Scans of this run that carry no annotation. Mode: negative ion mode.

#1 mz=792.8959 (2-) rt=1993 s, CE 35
# mz	I(rel)
290.643	3
476.155	11
532.111	8
678.438	15
703.488	6
744.259	48
747.504	6
749.216	4
750.435	16
758.219	23
759.938	8
763.465	57
771.554	100
774.523	62
775.398	94
776.031	18
783.736	6
1150.732	4

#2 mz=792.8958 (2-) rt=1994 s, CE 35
# mz	I(rel)
484.508	1
514.305	2
521.660	1
574.421	3
580.687	7
614.544	3
630.701	4
680.828	5
703.462	1
727.803	8
730.389	3
733.472	4
749.258	4
750.908	2
757.389	12
758.254	3
762.133	4
762.784	1
763.846	3
771.430	5
774.361	100
775.381	15
776.109	2
957.828	3
1423.633	2

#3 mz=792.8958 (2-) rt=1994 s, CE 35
# mz	I(rel)
484.552	12
527.690	2
620.356	6
650.351	4
677.398	2
680.688	5
681.940	5
682.768	1
691.497	3
707.045	7
731.537	7
749.500	17
751.377	15
757.851	3
758.582	23
762.646	6
763.744	3
766.758	5
771.165	16
772.900	3
774.356	34
775.313	100
776.103	2
1123.470	11
1232.304	4
1555.571	4

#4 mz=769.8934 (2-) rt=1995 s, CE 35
# mz	I(rel)
355.271	6
376.387	5
397.327	11
490.823	13
548.212	8
566.296	91
567.372	30
584.290	55
585.327	20
601.399	9
612.216	6
621.119	50
621.986	12
657.481	30
658.500	11
670.613	5
671.514	7
672.469	5
697.187	44
698.030	8
717.254	11
749.258	60
750.178	9
752.299	6
753.150	9
761.354	55
762.118	37
849.646	8
896.455	6
938.626	11
939.650	8
955.615	100
956.590	50
957.611	13
1394.728	8
1395.684	8

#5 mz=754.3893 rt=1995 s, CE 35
# mz	I(rel)
639.451	9
719.437	100
736.414	74
737.488	4

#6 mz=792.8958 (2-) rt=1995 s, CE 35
# mz	I(rel)
292.220	1
308.394	2
387.358	1
483.513	1
501.402	1
581.350	2
583.566	4
599.572	3
602.048	1
605.009	3
681.483	3
687.991	2
694.756	2
705.657	1
707.195	2
727.618	3
749.502	17
750.210	4
751.707	1
756.511	1
758.366	39
759.443	5
762.467	2
771.770	57
772.654	5
773.463	1
775.371	100
776.494	4
778.092	4
1014.394	3

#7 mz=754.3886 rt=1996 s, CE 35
# mz	I(rel)
639.552	8
719.431	100
736.436	74
737.388	5

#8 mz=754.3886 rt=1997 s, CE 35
# mz	I(rel)
639.522	9
640.486	7
719.512	100
720.441	91
736.474	86
737.420	75
738.536	5

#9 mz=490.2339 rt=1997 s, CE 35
# mz	I(rel)
246.154	5
403.363	17
410.289	2
428.336	7
442.320	1
446.403	2
460.305	100
472.374	8

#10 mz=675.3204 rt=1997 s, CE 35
# mz	I(rel)
243.175	3
245.254	1
287.249	2
325.250	3
331.298	3
385.253	2
429.345	5
484.342	7
502.358	3
528.290	21
546.414	11
587.386	1
613.328	23
631.381	52
639.471	2
657.373	100

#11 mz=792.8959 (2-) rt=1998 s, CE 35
# mz	I(rel)
340.418	1
387.211	2
485.334	3
566.315	2
570.430	1
581.366	4
582.323	1
677.781	1
705.335	2
741.060	2
749.606	13
750.560	4
757.204	2
758.509	30
759.372	4
762.968	1
763.702	1
771.608	32
772.503	3
774.443	2
775.406	100
776.496	17

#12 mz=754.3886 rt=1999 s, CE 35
# mz	I(rel)
639.538	9
719.416	100
736.398	79
737.460	5

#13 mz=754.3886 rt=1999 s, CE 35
# mz	I(rel)
639.494	9
640.553	5
719.453	100
720.444	62
736.441	92
737.436	53
738.532	3

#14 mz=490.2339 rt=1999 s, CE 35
# mz	I(rel)
246.205	5
403.315	16
410.339	2
428.326	7
442.286	1
446.408	1
460.315	100
472.346	7

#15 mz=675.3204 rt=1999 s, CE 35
# mz	I(rel)
243.217	2
245.212	1
287.258	2
325.184	3
331.301	3
343.323	1
429.399	5
484.388	6
502.373	4
528.348	22
546.332	10
587.555	1
613.456	20
631.380	49
639.489	2
657.404	100

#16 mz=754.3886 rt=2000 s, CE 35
# mz	I(rel)
639.633	2
640.541	9
641.489	5
720.436	100
721.451	91
737.449	93
738.427	70
739.424	4

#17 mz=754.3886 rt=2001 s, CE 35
# mz	I(rel)
639.503	9
640.529	3
719.540	100
720.510	38
736.434	86
737.446	37
738.490	2

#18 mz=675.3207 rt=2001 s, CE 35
# mz	I(rel)
243.230	3
245.184	1
287.233	2
325.333	3
331.203	3
343.152	1
385.219	1
429.233	5
484.254	5
502.344	4
528.372	21
546.425	11
587.349	1
613.384	22
631.413	46
639.464	2
657.400	100

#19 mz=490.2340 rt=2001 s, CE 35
# mz	I(rel)
246.166	6
403.346	16
410.423	2
428.385	7
442.370	2
446.362	1
460.311	100
472.304	8

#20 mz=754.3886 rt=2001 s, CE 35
# mz	I(rel)
639.597	1
640.484	4
641.603	6
719.762	3
720.592	35
721.469	100
736.438	1
737.565	34
738.463	69
739.513	5

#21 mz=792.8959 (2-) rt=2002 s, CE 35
# mz	I(rel)
456.449	2
515.556	2
539.579	1
553.392	1
582.566	1
650.925	1
675.714	3
676.497	2
678.412	1
679.356	2
727.845	3
731.304	1
749.375	12
758.365	33
759.502	10
762.582	5
771.632	50
772.548	3
775.456	100
776.570	5
784.236	1
821.170	1

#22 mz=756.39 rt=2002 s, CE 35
# mz	I(rel)
639.734	2
640.540	8
641.484	4
719.868	9
720.497	100
721.434	59
737.443	100
738.442	56
739.556	3

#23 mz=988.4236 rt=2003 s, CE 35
# mz	I(rel)
568.333	1
586.371	2
612.375	1
613.402	1
630.465	6
666.358	1
684.448	2
710.299	5
711.382	2
728.345	11
732.466	1
891.403	1
908.411	5
909.454	6
926.397	12
927.404	10
934.382	1
935.504	3
944.465	10
952.424	14
953.382	28
965.998	1
970.432	93
971.496	100

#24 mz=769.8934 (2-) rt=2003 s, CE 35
# mz	I(rel)
397.301	10
478.025	6
491.208	16
548.342	11
566.312	73
567.320	51
568.357	14
584.274	33
585.310	26
586.452	12
621.363	53
622.045	21
657.430	17
658.545	16
671.379	7
672.462	6
688.571	7
697.410	37
698.132	14
717.740	10
749.396	43
750.132	24
753.076	17
762.053	100
763.007	6
850.590	8
897.515	9
938.532	8
939.516	6
955.532	49
956.574	84
957.581	20
958.555	6
1395.175	5
1395.854	10
1396.721	5

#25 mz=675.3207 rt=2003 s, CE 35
# mz	I(rel)
243.278	3
245.183	1
287.231	2
325.272	3
331.180	3
343.332	1
385.159	2
429.255	7
430.314	2
484.293	7
485.381	2
502.372	3
528.320	22
529.447	7
546.375	14
547.358	5
613.406	19
614.409	11
631.407	48
632.447	27
639.460	2
657.371	100
658.424	49

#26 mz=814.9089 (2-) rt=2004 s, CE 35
# mz	I(rel)
467.189	22
552.200	55
553.312	100
631.355	55
640.935	81
699.204	11
724.770	28
779.285	22
792.788	32
795.926	60
796.700	31
914.376	14
1192.885	49
1245.872	26

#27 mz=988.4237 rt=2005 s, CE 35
# mz	I(rel)
568.280	1
586.445	2
612.459	2
630.458	5
666.419	1
684.370	2
710.330	3
711.349	2
728.384	12
839.332	1
908.351	3
909.502	4
926.469	11
927.454	9
935.359	2
944.454	7
952.456	17
953.428	25
970.473	85
971.499	100

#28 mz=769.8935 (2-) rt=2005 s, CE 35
# mz	I(rel)
355.210	7
397.353	10
491.271	23
548.330	9
566.392	86
567.374	50
568.361	17
584.276	47
585.340	32
586.333	14
601.322	10
621.270	50
622.081	29
657.425	22
658.459	17
671.369	9
672.471	7
688.604	9
697.451	38
698.109	27
717.643	11
749.067	8
749.680	66
753.059	21
761.931	94
762.615	27
849.614	8
850.617	7
897.580	6
938.594	7
939.549	9
955.557	58
956.578	100
957.603	27
1395.632	18
1396.705	9

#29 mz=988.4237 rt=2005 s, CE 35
# mz	I(rel)
568.452	1
586.436	2
630.410	5
684.549	2
710.361	2
711.297	3
728.371	10
729.488	1
908.402	3
909.421	4
926.466	7
927.445	9
928.595	2
934.422	1
935.435	1
944.494	7
945.498	1
952.480	11
953.455	21
954.467	4
970.459	66
971.444	100
972.431	20

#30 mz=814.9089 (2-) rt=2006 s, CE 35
# mz	I(rel)
508.591	18
552.214	39
553.382	16
583.430	43
608.055	12
655.753	36
685.439	16
699.184	79
700.505	85
716.576	46
737.091	21
770.523	24
772.175	21
774.394	13
780.882	50
784.183	15
785.600	100
793.014	69
796.306	73

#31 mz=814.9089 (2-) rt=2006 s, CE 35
# mz	I(rel)
311.031	19
514.262	26
553.011	19
642.528	42
724.791	41
749.908	100
770.617	18
771.556	69
785.641	57
796.945	39

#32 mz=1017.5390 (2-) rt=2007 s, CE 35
# mz	I(rel)
666.386	2
781.617	14
782.576	5
790.522	3
834.451	2
860.217	1
878.466	4
879.384	2
907.407	2
913.577	2
931.481	4
932.494	2
938.218	3
949.529	10
950.651	2
951.997	2
955.837	10
960.326	5
964.884	7
973.494	2
975.521	2
976.462	2
977.588	13
978.221	10
986.838	100
987.695	2
993.512	25
994.582	8
995.759	26
999.511	16
1000.240	25
1008.565	2
1023.576	5
1024.557	3
1120.517	2
1903.290	2

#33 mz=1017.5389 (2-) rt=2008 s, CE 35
# mz	I(rel)
525.486	1
604.441	2
666.560	1
781.499	19
790.533	5
834.423	5
851.083	2
878.500	5
887.618	2
905.505	2
913.676	2
929.156	2
931.548	4
938.105	4
949.493	7
951.638	1
955.619	7
960.057	2
964.575	9
973.703	5
975.589	3
977.590	26
986.575	100
987.192	13
993.482	27
994.587	2
995.594	25
999.686	38
1008.711	2
1023.488	10
1120.586	3
1138.619	1
1306.726	1
1858.852	2
1885.833	2
1903.209	1

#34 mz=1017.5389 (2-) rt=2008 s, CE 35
# mz	I(rel)
781.521	15
782.580	6
790.415	2
834.526	1
851.396	2
860.646	2
878.500	3
906.924	2
913.692	2
931.533	2
932.549	1
938.070	2
939.006	2
949.489	7
950.442	3
952.271	1
955.788	6
960.271	5
964.924	9
975.445	3
976.395	2
977.881	22
978.607	7
986.868	100
987.656	20
993.504	23
994.516	13
995.821	21
996.667	6
999.576	14
1000.236	24
1001.057	3
1008.515	6
1009.251	3
1023.433	5
1024.624	4

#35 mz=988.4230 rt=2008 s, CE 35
# mz	I(rel)
440.309	1
586.348	2
612.450	1
630.450	6
666.289	1
684.396	2
710.405	3
711.306	3
728.491	9
732.412	1
908.448	4
909.379	3
926.408	11
927.469	9
934.415	1
944.484	8
952.501	13
953.484	20
970.458	81
971.500	100

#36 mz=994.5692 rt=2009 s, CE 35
# mz	I(rel)
283.250	1
396.409	1
509.521	48
539.446	8
606.562	3
623.496	21
652.572	4
720.399	3
738.519	5
747.527	7
765.540	100
767.473	1
834.643	2
844.553	2
861.940	16
862.672	54
879.540	73
896.563	2
950.417	1
959.570	2
976.523	55
977.529	61

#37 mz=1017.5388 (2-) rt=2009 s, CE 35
# mz	I(rel)
666.484	1
781.548	17
782.651	3
790.438	2
834.464	2
851.245	1
878.467	4
888.558	1
907.311	1
913.544	2
929.447	3
931.555	3
932.531	2
938.169	4
949.454	5
950.566	2
955.827	7
960.362	6
964.453	5
965.167	5
973.796	2
975.516	3
977.804	22
978.695	3
986.819	100
987.713	1
993.465	24
994.460	8
995.785	25
999.843	36
1000.737	3
1008.474	3
1023.565	7
1024.582	3
1120.715	1
1991.915	65

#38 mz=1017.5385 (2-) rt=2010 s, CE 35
# mz	I(rel)
525.392	1
617.489	2
666.374	1
781.539	24
790.397	2
834.470	1
850.998	2
860.005	2
878.528	4
905.493	1
907.178	2
913.571	2
929.144	2
931.553	4
938.031	2
949.567	10
955.433	7
956.193	2
960.045	5
964.648	12
975.457	5
977.596	24
986.581	100
987.327	9
992.819	3
993.534	30
994.665	2
995.565	26
996.246	2
999.513	29
1000.199	10
1023.519	9
1306.607	1
1858.674	2
1902.741	2
1903.988	1

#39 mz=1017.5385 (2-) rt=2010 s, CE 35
# mz	I(rel)
507.497	2
666.487	2
781.516	14
782.520	6
790.552	3
851.485	2
878.462	5
879.575	2
907.838	2
929.579	4
931.453	3
932.409	2
938.389	5
949.492	6
950.489	3
955.883	7
956.593	3
960.516	5
964.865	9
965.590	2
973.899	2
975.585	2
977.845	25
978.558	7
986.888	100
987.600	32
993.536	21
994.524	12
995.798	28
996.665	8
999.899	36
1000.617	12
1001.282	2
1008.702	11
1023.526	5
1024.619	5

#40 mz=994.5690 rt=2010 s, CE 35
# mz	I(rel)
396.408	2
491.458	1
509.418	39
539.447	6
606.364	3
623.446	19
652.563	4
720.276	2
738.553	5
747.565	5
765.637	100
834.445	2
862.495	67
879.644	62
896.495	2
976.505	49
977.561	56

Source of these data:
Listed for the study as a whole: food metagenome, blank sample
Mass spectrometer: LTQ-FT (Thermo Fisher Scientific)
Sample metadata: organism: food metagenome; food: Yogurt
Title: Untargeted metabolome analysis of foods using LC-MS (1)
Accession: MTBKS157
